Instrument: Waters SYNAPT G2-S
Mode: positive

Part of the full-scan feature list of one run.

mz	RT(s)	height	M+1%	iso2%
449.998	19	1.0e3	-	-
184.094	21	6.0e4	-	-
538.238	21	2.4e4	-	-
214.916	21	2.2e4	-	-
537.232	21	2.2e4	-	-
377.135	21	1.8e4	-	-
162.463	21	1.0e4	-	-
125.021	21	9.7e3	-	-
376.128	21	9.1e3	-	-
347.175	21	3.4e3	-	-
413.112	21	2.4e3	-	-
298.877	21	2.0e3	-	-
231.893	21	1.9e3	-	-
162.534	21	1.8e3	-	-
245.865	21	1.7e3	-	-
302.818	21	1.7e3	-	-
244.866	21	1.7e3	-	-
234.885	21	1.3e3	-	-
247.864	21	1.2e3	-	-
152.948	21	1.1e3	-	-
99.968	21	1.0e3	-	-
162.112	23	1.1e7	7	1
103.039	23	5.8e5	4	1
102.091	23	1.5e5	6	-
323.217	23	1.4e5	16	-
85.029	23	9.3e4	5	-
60.081	23	8.6e4	3	-
376.258	23	3.1e4	27	-
162.412	23	3.0e4	-	-
387.179	23	3.0e4	26	-
116.107	23	2.3e4	-	-
131.930	23	1.9e4	-	-
218.175	23	1.7e4	-	-
162.431	23	1.6e4	-	-
105.070	23	1.3e4	-	-
162.470	23	1.1e4	-	-
198.940	23	8.6e3	-	-
162.383	23	8.5e3	-	-
133.928	23	8.5e3	-	-
204.887	23	7.3e3	-	-
424.542	23	6.8e3	-	-
409.161	23	6.8e3	28	-
246.064	23	5.6e3	-	-
176.128	23	5.5e3	-	-
220.861	23	5.5e3	-	-
443.514	23	5.1e3	-	-
262.036	23	4.8e3	-	-
476.972	23	4.4e3	-	-
236.833	23	4.3e3	-	-
110.009	23	4.3e3	-	-
204.122	23	3.7e3	-	-
163.076	23	3.7e3	-	-
468.986	23	3.6e3	-	-
163.148	23	3.3e3	-	-
477.971	23	2.9e3	-	-
316.211	23	2.8e3	-	-
243.182	23	2.7e3	-	-
302.195	23	2.5e3	-	-
222.859	23	2.3e3	-	-
202.180	23	2.1e3	-	-
365.105	23	1.8e3	-	-
413.006	23	1.6e3	-	-
135.926	23	1.6e3	-	-
144.102	23	1.5e3	-	-
437.022	23	1.5e3	-	-
218.908	23	1.2e3	-	-
272.878	23	1.1e3	-	-
279.860	23	9.8e2	-	-
162.218	26	1.4e4	-	-
162.272	26	1.3e4	-	-
162.301	26	1.1e4	-	-
162.286	26	1.0e4	-	-
331.203	26	1.0e4	-	-
162.225	26	8.8e3	-	-
162.441	26	8.0e3	-	-
162.251	26	7.7e3	-	-
162.405	26	6.1e3	-	-
215.978	26	3.7e3	-	-
90.903	26	3.6e3	-	-
393.084	26	1.9e3	-	-
114.966	26	1.6e3	-	-
162.165	28	1.7e5	-	-
485.356	28	2.9e3	-	-
299.294	28	1.4e3	-	-
444.008	28	1.3e3	-	-
115.964	28	1.2e3	-	-
124.964	28	9.8e2	-	-
577.304	30	9.3e2	-	-
425.135	32	4.3e3	36	-
271.095	32	1.1e3	-	-
671.991	32	1.0e3	-	-
121.102	32	7.7e2	-	-
476.304	32	7.3e2	-	-
595.315	34	1.4e3	-	-
542.635	34	1.3e3	-	-
519.145	34	1.2e3	-	-
579.320	34	9.4e2	-	-
549.969	34	9.2e2	-	-
106.004	34	7.6e2	-	-
140.961	37	1.1e3	-	-
